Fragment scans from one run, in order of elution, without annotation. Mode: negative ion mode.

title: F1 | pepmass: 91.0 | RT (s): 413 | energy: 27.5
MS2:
[59.0,6]
[70.9,8]
[88.8,3]
[90.9,100]

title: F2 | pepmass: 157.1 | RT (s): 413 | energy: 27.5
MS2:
[94.8,2]
[111.1,1]
[112.1,1]
[113.1,6]
[114.1,1]
[127.0,1]
[139.0,7]
[157.0,100]

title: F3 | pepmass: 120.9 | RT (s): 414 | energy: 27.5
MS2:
[77.0,5]
[92.9,1]
[121.0,100]

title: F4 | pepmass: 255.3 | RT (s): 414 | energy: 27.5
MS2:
[101.9,3]
[155.2,4]
[210.9,7]
[225.2,4]
[234.1,5]
[236.3,24]
[236.9,100]
[237.9,9]
[245.8,36]
[246.8,8]
[255.0,37]

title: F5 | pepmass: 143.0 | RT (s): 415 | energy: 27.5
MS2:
[68.0,1]
[81.1,1]
[97.0,1]
[98.3,1]
[99.0,4]
[99.9,1]
[102.0,1]
[112.9,1]
[125.0,6]
[143.1,100]

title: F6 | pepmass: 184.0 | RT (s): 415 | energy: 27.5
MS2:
[57.0,11]
[69.1,8]
[89.0,33]
[92.9,11]
[97.0,4]
[100.9,28]
[109.1,27]
[121.0,14]
[123.2,6]
[125.0,30]
[129.1,9]
[132.7,5]
[139.0,80]
[140.1,21]
[140.9,14]
[147.1,11]
[153.1,11]
[154.0,11]
[154.9,9]
[164.9,100]
[166.1,27]
[167.0,11]

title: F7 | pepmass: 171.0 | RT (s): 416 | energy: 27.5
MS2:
[82.7,2]
[97.0,2]
[98.2,2]
[109.1,3]
[113.0,1]
[124.0,2]
[124.9,2]
[126.2,3]
[127.0,30]
[142.9,1]
[151.9,1]
[153.2,14]
[154.1,2]
[171.1,100]

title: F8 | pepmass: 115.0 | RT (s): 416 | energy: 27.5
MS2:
[71.0,1]
[97.0,1]
[115.0,100]

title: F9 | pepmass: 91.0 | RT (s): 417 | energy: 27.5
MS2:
[59.0,7]
[71.0,5]
[89.0,4]
[90.9,100]

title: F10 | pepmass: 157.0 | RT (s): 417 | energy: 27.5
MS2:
[70.9,1]
[112.1,2]
[113.0,4]
[115.0,1]
[127.9,1]
[137.9,1]
[139.0,4]
[141.9,1]
[157.1,100]

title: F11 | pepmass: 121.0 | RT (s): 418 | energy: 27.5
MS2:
[77.0,4]
[101.0,1]
[102.9,1]
[121.0,100]

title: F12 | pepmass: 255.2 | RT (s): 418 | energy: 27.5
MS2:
[179.2,5]
[199.1,11]
[211.0,5]
[236.0,6]
[236.9,100]
[237.8,48]
[246.2,15]
[247.0,4]
[255.1,43]

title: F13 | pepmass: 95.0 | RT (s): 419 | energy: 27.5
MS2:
[93.9,5]
[95.0,100]

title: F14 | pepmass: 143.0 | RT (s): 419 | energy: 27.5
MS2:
[98.0,1]
[99.0,6]
[110.8,1]
[113.1,2]
[124.2,1]
[125.0,2]
[143.1,100]

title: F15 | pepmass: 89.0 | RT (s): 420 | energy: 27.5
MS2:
[71.0,1]
[88.9,100]

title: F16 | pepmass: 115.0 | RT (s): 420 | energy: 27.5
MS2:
[71.0,1]
[84.9,1]
[97.0,3]
[115.0,100]

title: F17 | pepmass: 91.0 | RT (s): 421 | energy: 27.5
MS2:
[58.9,7]
[70.9,5]
[89.0,2]
[90.9,100]

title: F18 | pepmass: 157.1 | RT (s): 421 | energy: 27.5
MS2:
[71.0,1]
[85.0,1]
[94.9,2]
[110.9,1]
[112.8,5]
[126.9,1]
[129.0,1]
[137.9,1]
[139.0,4]
[140.1,1]
[157.0,100]

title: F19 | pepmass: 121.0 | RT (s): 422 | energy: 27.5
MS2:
[77.1,4]
[120.9,100]

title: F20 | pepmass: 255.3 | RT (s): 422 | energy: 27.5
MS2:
[181.2,3]
[192.0,3]
[195.3,4]
[211.1,5]
[227.0,4]
[233.9,4]
[236.4,11]
[237.0,100]
[238.1,4]
[246.1,8]
[255.0,27]

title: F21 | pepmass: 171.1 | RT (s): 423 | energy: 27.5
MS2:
[75.1,2]
[84.0,1]
[97.3,2]
[109.1,2]
[111.3,1]
[113.0,1]
[122.1,1]
[125.0,6]
[126.2,12]
[127.1,22]
[130.1,2]
[141.0,4]
[142.7,2]
[143.3,2]
[150.8,2]
[152.0,2]
[153.0,26]
[154.2,4]
[171.0,100]

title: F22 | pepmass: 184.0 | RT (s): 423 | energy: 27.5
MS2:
[69.0,8]
[89.0,53]
[93.1,5]
[96.8,4]
[100.9,9]
[109.1,5]
[121.0,10]
[125.1,9]
[126.9,3]
[137.0,4]
[139.1,100]
[140.1,27]
[140.9,4]
[142.0,7]
[143.0,7]
[150.9,4]
[155.2,16]
[163.0,8]
[165.0,98]
[166.1,21]
[168.0,6]

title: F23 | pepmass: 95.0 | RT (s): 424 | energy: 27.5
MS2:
[94.9,100]

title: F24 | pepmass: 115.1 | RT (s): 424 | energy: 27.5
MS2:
[59.0,1]
[71.0,1]
[97.0,1]
[115.0,100]

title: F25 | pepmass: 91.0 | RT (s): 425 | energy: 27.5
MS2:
[59.1,4]
[70.9,7]
[89.0,5]
[90.9,100]

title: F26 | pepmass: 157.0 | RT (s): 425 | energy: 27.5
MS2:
[86.0,1]
[110.9,1]
[112.1,2]
[112.9,7]
[115.1,1]
[128.9,1]
[138.9,4]
[139.9,1]
[148.1,1]
[157.0,100]

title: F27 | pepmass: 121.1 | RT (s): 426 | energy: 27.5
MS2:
[77.0,4]
[78.0,1]
[120.9,100]

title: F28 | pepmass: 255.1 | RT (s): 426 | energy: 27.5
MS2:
[192.1,3]
[210.9,13]
[235.8,4]
[236.8,100]
[237.8,5]
[244.9,4]
[246.1,11]
[255.3,29]

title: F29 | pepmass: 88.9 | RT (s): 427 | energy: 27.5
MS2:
[88.9,100]

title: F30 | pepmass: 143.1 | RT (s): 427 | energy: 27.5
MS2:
[75.1,1]
[87.0,1]
[98.9,5]
[102.1,1]
[115.0,1]
[125.0,7]
[141.2,1]
[143.1,100]

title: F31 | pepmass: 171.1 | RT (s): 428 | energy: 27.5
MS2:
[111.1,2]
[124.1,2]
[125.0,7]
[126.2,2]
[127.0,36]
[128.1,2]
[139.1,2]
[152.0,7]
[153.0,42]
[154.3,3]
[171.1,100]

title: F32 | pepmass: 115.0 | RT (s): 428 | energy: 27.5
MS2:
[70.9,2]
[96.9,2]
[115.0,100]

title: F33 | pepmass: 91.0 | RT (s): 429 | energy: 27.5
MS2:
[59.0,5]
[71.0,7]
[88.9,2]
[90.9,100]

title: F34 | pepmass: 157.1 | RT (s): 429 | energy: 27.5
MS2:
[98.9,1]
[111.0,1]
[112.0,1]
[113.0,6]
[127.0,1]
[138.7,5]
[157.1,100]

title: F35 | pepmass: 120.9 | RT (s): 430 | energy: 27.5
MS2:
[77.0,3]
[121.1,100]

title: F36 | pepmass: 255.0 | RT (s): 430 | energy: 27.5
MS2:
[79.0,3]
[192.1,4]
[194.7,9]
[210.9,15]
[220.1,4]
[231.9,13]
[232.8,10]
[236.1,9]
[237.0,100]
[244.9,5]
[246.0,19]
[247.0,21]
[255.0,43]

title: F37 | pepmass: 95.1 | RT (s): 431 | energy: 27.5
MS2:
[94.0,11]
[94.9,100]

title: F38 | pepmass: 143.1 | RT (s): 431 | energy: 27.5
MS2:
[87.1,1]
[97.7,2]
[99.1,5]
[125.0,3]
[126.0,1]
[143.0,100]

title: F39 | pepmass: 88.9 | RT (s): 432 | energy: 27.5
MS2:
[88.0,3]
[89.0,100]

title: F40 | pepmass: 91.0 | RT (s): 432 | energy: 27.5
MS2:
[59.0,4]
[70.9,6]
[88.9,3]
[91.0,100]

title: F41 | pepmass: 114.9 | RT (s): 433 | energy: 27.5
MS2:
[71.0,3]
[96.1,1]
[97.0,1]
[114.9,100]

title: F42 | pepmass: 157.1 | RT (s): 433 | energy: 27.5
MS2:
[57.0,1]
[71.0,1]
[111.0,1]
[113.1,8]
[128.9,1]
[139.2,6]
[142.0,1]
[157.1,100]

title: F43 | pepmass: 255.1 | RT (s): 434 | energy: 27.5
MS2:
[165.1,6]
[211.3,4]
[235.9,4]
[237.0,100]
[238.0,8]
[246.0,4]
[255.0,30]

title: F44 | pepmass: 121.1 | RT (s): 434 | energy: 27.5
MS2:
[77.0,4]
[121.0,100]

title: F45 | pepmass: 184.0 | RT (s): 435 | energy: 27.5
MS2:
[57.0,6]
[67.1,3]
[89.0,42]
[93.1,18]
[101.1,24]
[108.9,29]
[111.0,13]
[120.9,7]
[137.2,4]
[138.1,4]
[139.1,100]
[140.1,31]
[141.1,18]
[153.9,5]
[155.0,16]
[163.4,4]
[165.0,69]
[166.0,7]
[167.2,9]
[168.1,12]

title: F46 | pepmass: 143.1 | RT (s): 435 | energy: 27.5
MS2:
[96.9,1]
[99.1,4]
[112.8,1]
[125.0,6]
[143.1,100]

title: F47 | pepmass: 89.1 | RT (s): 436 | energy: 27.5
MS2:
[87.9,14]
[89.0,100]

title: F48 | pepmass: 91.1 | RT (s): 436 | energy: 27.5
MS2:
[59.0,3]
[71.0,6]
[89.2,4]
[90.9,100]

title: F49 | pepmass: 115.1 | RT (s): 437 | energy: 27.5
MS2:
[70.8,1]
[86.9,1]
[114.9,100]

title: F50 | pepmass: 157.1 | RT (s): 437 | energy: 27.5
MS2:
[95.0,1]
[113.0,7]
[117.0,1]
[127.1,1]
[129.2,1]
[137.9,1]
[139.1,6]
[157.1,100]

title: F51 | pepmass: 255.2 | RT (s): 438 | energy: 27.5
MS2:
[192.1,4]
[211.0,6]
[218.4,6]
[236.0,6]
[236.9,100]
[237.9,14]
[245.4,3]
[255.2,20]

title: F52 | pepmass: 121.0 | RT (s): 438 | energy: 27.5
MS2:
[76.9,4]
[120.9,100]

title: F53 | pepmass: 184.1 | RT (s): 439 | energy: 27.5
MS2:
[56.9,8]
[69.1,13]
[85.1,5]
[87.0,4]
[89.0,22]
[97.1,7]
[101.1,20]
[109.1,6]
[111.1,7]
[121.2,6]
[122.9,13]
[123.8,11]
[125.0,8]
[139.0,100]
[140.4,7]
[141.1,16]
[152.9,10]
[155.0,16]
[162.9,6]
[165.0,99]
[165.9,25]
[167.1,9]

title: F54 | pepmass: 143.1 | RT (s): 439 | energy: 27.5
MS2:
[83.0,1]
[97.0,1]
[97.9,1]
[99.0,3]
[112.9,1]
[125.1,4]
[143.1,100]

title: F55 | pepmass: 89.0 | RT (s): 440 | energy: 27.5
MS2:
[59.1,1]
[71.0,1]
[88.9,100]

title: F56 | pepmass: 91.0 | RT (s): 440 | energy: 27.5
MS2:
[59.1,5]
[71.0,7]
[89.0,2]
[90.9,100]

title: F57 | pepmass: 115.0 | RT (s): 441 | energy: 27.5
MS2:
[71.0,2]
[87.0,1]
[97.0,2]
[114.9,100]

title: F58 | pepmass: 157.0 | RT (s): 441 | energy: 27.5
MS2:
[58.9,1]
[71.1,1]
[92.0,1]
[95.0,1]
[111.1,1]
[113.1,6]
[139.1,6]
[157.1,100]

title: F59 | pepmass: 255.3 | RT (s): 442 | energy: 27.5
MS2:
[193.0,5]
[211.1,10]
[223.8,5]
[234.0,5]
[236.8,100]
[237.9,7]
[246.5,16]
[255.1,11]

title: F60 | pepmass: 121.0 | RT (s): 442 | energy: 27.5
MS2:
[76.9,3]
[93.0,1]
[120.9,100]

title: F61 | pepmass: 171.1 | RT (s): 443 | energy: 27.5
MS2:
[101.0,3]
[109.0,3]
[123.9,1]
[125.0,4]
[126.1,5]
[127.1,33]
[132.1,3]
[141.0,1]
[151.1,3]
[153.1,18]
[171.0,100]

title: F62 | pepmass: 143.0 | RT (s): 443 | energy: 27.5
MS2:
[83.3,1]
[97.9,1]
[99.1,3]
[112.9,1]
[115.1,1]
[125.1,4]
[143.0,100]

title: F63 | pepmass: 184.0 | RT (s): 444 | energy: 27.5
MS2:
[57.0,10]
[69.0,6]
[89.1,32]
[108.9,24]
[111.0,9]
[117.0,6]
[120.9,10]
[123.0,4]
[124.9,14]
[127.0,4]
[137.2,6]
[139.0,100]
[141.1,43]
[145.9,11]
[147.0,4]
[150.9,12]
[153.0,9]
[155.0,13]
[156.4,25]
[165.0,77]
[165.9,19]
[170.2,7]

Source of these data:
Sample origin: Rattus norvegicus
Instrument: Thermo Q Exactive Orbitrap
Study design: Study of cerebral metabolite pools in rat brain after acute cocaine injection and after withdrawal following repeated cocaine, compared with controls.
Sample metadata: method: negative mode, reversed phase C18-PFP; material: brain tissue; chromatography: Reversed phase; ACE Excel 2 C18-PFP (100 x 2.1mm, 2um)
Project: Cocaine administration and withdrawal
